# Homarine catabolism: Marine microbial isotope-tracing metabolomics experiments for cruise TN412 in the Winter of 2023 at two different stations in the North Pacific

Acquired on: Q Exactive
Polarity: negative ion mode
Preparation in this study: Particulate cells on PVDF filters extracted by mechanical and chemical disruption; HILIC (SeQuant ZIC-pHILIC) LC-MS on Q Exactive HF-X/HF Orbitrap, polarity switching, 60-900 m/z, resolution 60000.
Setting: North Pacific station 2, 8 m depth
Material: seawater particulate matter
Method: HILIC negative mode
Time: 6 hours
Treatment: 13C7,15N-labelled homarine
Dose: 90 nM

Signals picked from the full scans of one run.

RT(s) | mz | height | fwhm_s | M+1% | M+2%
1369 | 77.013 | 4.3e4 | 22 | - | -
1369 | 188.046 | 4.1e4 | 13 | - | -
1369 | 230.068 | 4.1e4 | 7 | - | -
1370 | 124.014 | 6.3e4 | 24 | - | -
1370 | 96.032 | 5.7e4 | 14 | - | -
1370 | 286.889 | 5.4e4 | 22 | - | -
1370 | 123.067 | 5.4e4 | 23 | - | -
1370 | 226.073 | 5.1e4 | 12 | - | -
1370 | 61.009 | 4.8e4 | 23 | - | -
1370 | 244.084 | 4.8e4 | 32 | - | -
1370 | 234.099 | 4.4e4 | 7 | - | -
1371 | 174.067 | 1.6e5 | 30 | - | -
1371 | 203.093 | 9.3e4 | 16 | - | -
1371 | 190.062 | 9.3e4 | 25 | - | -
1371 | 245.914 | 6.5e4 | 26 | - | -
1371 | 146.046 | 5.9e4 | 31 | - | -
1372 | 61.005 | 5.6e4 | 30 | - | -
1372 | 64.018 | 5.0e4 | 17 | - | -
1372 | 93.019 | 4.4e4 | 13 | - | -
1372 | 126.066 | 4.1e4 | 18 | - | -
1375 | 174.974 | 4.3e4 | 66 | - | -
1376 | 73.016 | 2.6e5 | 18 | - | -
1376 | 61.009 | 5.8e4 | 6 | - | -
1376 | 93.020 | 4.6e4 | 20 | - | -
1377 | 228.932 | 6.4e4 | 13 | - | -
1377 | 61.027 | 6.1e4 | 10 | - | -
1378 | 106.016 | 4.8e4 | 24 | - | -
1379 | 188.057 | 1.6e5 | 25 | - | -
1379 | 132.019 | 1.2e5 | 26 | - | -
1379 | 126.019 | 9.0e4 | 11 | - | -
1379 | 221.068 | 5.9e4 | 20 | - | -
1379 | 246.100 | 5.8e4 | 23 | - | -
1379 | 283.880 | 5.7e4 | 25 | - | -
1379 | 139.014 | 5.7e4 | 27 | - | -
1379 | 211.074 | 5.6e4 | 16 | - | -
1379 | 215.057 | 5.1e4 | 12 | - | -
1379 | 149.082 | 5.0e4 | 9 | - | -
1379 | 170.047 | 4.6e4 | 10 | - | -
1379 | 242.105 | 4.5e4 | 14 | - | -
1379 | 174.042 | 4.4e4 | 8 | - | -
1380 | 118.004 | 6.1e4 | 13 | - | -
1381 | 61.017 | 3.3e5 | 9 | - | -
1381 | 112.051 | 8.0e4 | 39 | - | -
1381 | 119.048 | 4.6e4 | 19 | - | -
1381 | 211.912 | 4.5e4 | 8 | - | -
1381 | 76.990 | 2.6e5 | 40 | - | -
1381 | 122.967 | 1.7e5 | 6 | - | -
1381 | 162.959 | 1.0e5 | 8 | - | -
1381 | 144.019 | 4.9e4 | 30 | - | -
1382 | 200.057 | 1.1e5 | 32 | - | -
1382 | 147.056 | 9.9e4 | 23 | - | -
1382 | 172.051 | 9.7e4 | 25 | - | -
1382 | 218.105 | 6.6e4 | 14 | - | -
1382 | 145.040 | 5.6e4 | 11 | - | -
1382 | 226.073 | 4.8e4 | 20 | - | -
1382 | 103.029 | 4.4e4 | 20 | - | -
1382 | 196.072 | 4.3e4 | 28 | - | -
1382 | 225.089 | 4.1e4 | 12 | - | -
1383 | 220.916 | 7.0e4 | 35 | - | -
1383 | 61.988 | 4.2e4 | 7 | - | -
1383 | 152.082 | 4.1e4 | 16 | - | -
1383 | 262.902 | 4.1e4 | 14 | - | -
1384 | 94.004 | 1.8e5 | 23 | - | -
1384 | 206.952 | 1.6e5 | 60 | - | -
1384 | 76.003 | 1.6e5 | 23 | - | -
1384 | 123.030 | 8.8e4 | 14 | - | -
1384 | 88.003 | 5.3e4 | 78 | - | -
1384 | 122.043 | 5.1e4 | 17 | - | -
1384 | 119.043 | 4.5e4 | 25 | - | -
1384 | 80.024 | 4.4e4 | 18 | - | -
1385 | 149.054 | 7.5e4 | 31 | - | -
1385 | 209.068 | 6.0e4 | 30 | - | -
1385 | 165.066 | 4.7e4 | 9 | - | -
1386 | 256.947 | 6.4e4 | 56 | - | -
1386 | 66.017 | 6.0e4 | 24 | - | -
1386 | 295.888 | 5.0e4 | 9 | - | -
1389 | 134.981 | 1.2e5 | 66 | - | -
1389 | 61.027 | 6.1e4 | 7 | - | -
1392 | 75.993 | 2.8e5 | 110 | - | -
1392 | 191.975 | 5.5e4 | 26 | - | -
1392 | 215.010 | 5.0e4 | 13 | - | -
1392 | 61.028 | 4.8e4 | 9 | - | -
1393 | 96.959 | 1.6e5 | 27 | - | -
1393 | 61.036 | 7.2e4 | 38 | - | -
1393 | 149.962 | 6.5e4 | 89 | - | -
1394 | 190.974 | 1.4e5 | 31 | - | -
1394 | 222.930 | 1.0e5 | 47 | - | -
1395 | 76.987 | 4.4e5 | 4 | - | -
1395 | 228.933 | 6.9e4 | 22 | - | -
1395 | 166.957 | 4.8e4 | 7 | - | -
1395 | 295.888 | 5.4e4 | 12 | - | -
1396 | 188.954 | 9.6e4 | 69 | - | -
1396 | 174.941 | 8.4e4 | 49 | - | -
1397 | 148.961 | 4.2e5 | 105 | - | -
1397 | 76.990 | 2.8e5 | 24 | - | -
1397 | 133.984 | 1.0e5 | 71 | - | -
1397 | 272.924 | 8.6e4 | 79 | - | -
1397 | 150.959 | 7.5e4 | 51 | - | -
1397 | 190.918 | 7.4e4 | 101 | - | -
1397 | 156.908 | 4.1e4 | 19 | - | -
1398 | 192.972 | 5.6e4 | 29 | - | -
1399 | 132.983 | 4.2e5 | 94 | - | -
1399 | 208.950 | 5.3e4 | 54 | - | -
1399 | 303.876 | 4.8e4 | 9 | - | -
1399 | 241.895 | 4.7e4 | 16 | - | -
1400 | 256.891 | 6.1e4 | 68 | - | -
1400 | 232.924 | 4.9e4 | 12 | - | -
1401 | 275.891 | 5.3e4 | 8 | - | -
1401 | 220.916 | 4.2e4 | 17 | - | -
1402 | 262.902 | 4.6e4 | 21 | - | -
1403 | 61.001 | 1.5e5 | 7 | - | -
1403 | 286.889 | 4.5e4 | 6 | - | -
1406 | 173.977 | 4.2e4 | 33 | - | -
1407 | 314.882 | 5.7e4 | 64 | - | -
1407 | 138.913 | 4.7e4 | 28 | - | -
1407 | 230.105 | 4.1e4 | 16 | - | -
1408 | 111.019 | 4.7e5 | 27 | - | -
1408 | 61.017 | 4.0e5 | 6 | - | -
1408 | 123.067 | 4.1e4 | 7 | - | -
1409 | 207.953 | 4.7e4 | 13 | - | -
1410 | 61.017 | 2.6e5 | 8 | - | -
1410 | 211.912 | 5.1e4 | 20 | - | -
1410 | 75.008 | 3.9e5 | 53 | - | -
1412 | 116.927 | 3.4e5 | 139 | - | -
1412 | 214.081 | 1.1e5 | 33 | - | -
1413 | 78.958 | 4.2e4 | 22 | - | -
1414 | 137.071 | 5.2e4 | 26 | - | -
1414 | 117.928 | 4.7e4 | 39 | - | -
1414 | 206.057 | 4.5e4 | 9 | - | -
1414 | 195.052 | 4.2e4 | 43 | - | -
1415 | 96.008 | 4.0e5 | 15 | - | -
1415 | 113.035 | 3.7e5 | 18 | - | -
1415 | 61.017 | 3.5e5 | 4 | - | -
1415 | 94.992 | 3.3e5 | 105 | - | -
1415 | 61.027 | 7.3e4 | 17 | - | -
1415 | 110.037 | 4.2e4 | 6 | - | -
1416 | 114.019 | 2.6e5 | 23 | - | -
1416 | 91.031 | 4.6e4 | 23 | - | -
1417 | 315.884 | 5.2e4 | 8 | - | -
1417 | 95.979 | 4.3e4 | 6 | - | -
1418 | 162.959 | 7.8e4 | 9 | - | -
1419 | 265.910 | 6.2e4 | 38 | - | -
1419 | 274.909 | 4.6e4 | 25 | - | -
1419 | 152.082 | 4.1e4 | 10 | - | -
1420 | 94.979 | 4.6e5 | 54 | - | -
1420 | 164.939 | 7.1e4 | 82 | - | -
1421 | 61.017 | 3.1e5 | 5 | - | -
1421 | 144.019 | 4.6e4 | 9 | - | -
1421 | 120.971 | 4.1e4 | 38 | - | -
1422 | 138.030 | 3.1e5 | 25 | - | -
1422 | 118.004 | 5.2e4 | 7 | - | -
1422 | 283.881 | 5.2e4 | 14 | - | -
1422 | 215.010 | 4.4e4 | 16 | - | -
1423 | 93.019 | 5.1e4 | 23 | - | -
1424 | 80.013 | 5.2e4 | 12 | - | -
1424 | 208.073 | 5.1e4 | 28 | - | -
1424 | 176.065 | 4.1e4 | 35 | - | -
1425 | 123.030 | 9.5e4 | 17 | - | -
1426 | 214.082 | 1.4e5 | 6 | - | -
1426 | 61.027 | 6.2e4 | 10 | - | -
1426 | 245.914 | 5.6e4 | 44 | - | -
1426 | 246.100 | 5.0e4 | 11 | - | -
1426 | 223.083 | 4.6e4 | 16 | - | -
1427 | 92.026 | 5.2e4 | 6 | - | -
1427 | 220.916 | 4.5e4 | 11 | - | -
1428 | 76.990 | 3.0e5 | 52 | - | -
1428 | 80.013 | 6.9e4 | 10 | - | -
1428 | 142.025 | 4.7e4 | 17 | - | -
1428 | 286.889 | 4.7e4 | 14 | - | -
1429 | 156.056 | 4.9e4 | 54 | - | -
1429 | 148.112 | 4.2e4 | 5 | - | -
1430 | 204.078 | 4.1e4 | 7 | - | -
1431 | 61.115 | 1.4e5 | 9 | - | -
1431 | 233.068 | 4.9e4 | 22 | - | -
1432 | 61.002 | 1.6e5 | 6 | - | -
1433 | 214.080 | 9.3e4 | 23 | - | -
1434 | 171.138 | 6.7e4 | 40 | - | -
1434 | 230.068 | 6.0e4 | 35 | - | -
1434 | 61.027 | 5.9e4 | 12 | - | -
1434 | 93.020 | 4.5e4 | 7 | - | -
1434 | 162.042 | 4.2e4 | 9 | - | -
1435 | 79.029 | 1.5e5 | 36 | - | -
1435 | 117.020 | 1.4e5 | 33 | - | -
1435 | 194.068 | 4.9e4 | 20 | - | -
1436 | 82.040 | 3.7e5 | 21 | - | -
1436 | 176.057 | 8.7e4 | 12 | - | -
1436 | 185.046 | 7.3e4 | 56 | - | -
1436 | 118.004 | 6.3e4 | 5 | - | -
1436 | 147.019 | 5.0e4 | 8 | - | -
1436 | 145.040 | 4.8e4 | 39 | - | -
1437 | 140.046 | 4.3e5 | 37 | - | -
1437 | 215.010 | 4.6e4 | 10 | - | -
1437 | 286.889 | 4.3e4 | 5 | - | -
1438 | 80.013 | 6.3e4 | 11 | - | -
1438 | 71.024 | 5.1e4 | 8 | - | -
1438 | 246.100 | 5.1e4 | 6 | - | -
1438 | 153.049 | 5.1e4 | 23 | - | -
1438 | 61.017 | 3.3e5 | 7 | - | -
1439 | 178.073 | 4.9e4 | 39 | - | -
1439 | 244.904 | 4.4e4 | 14 | - | -
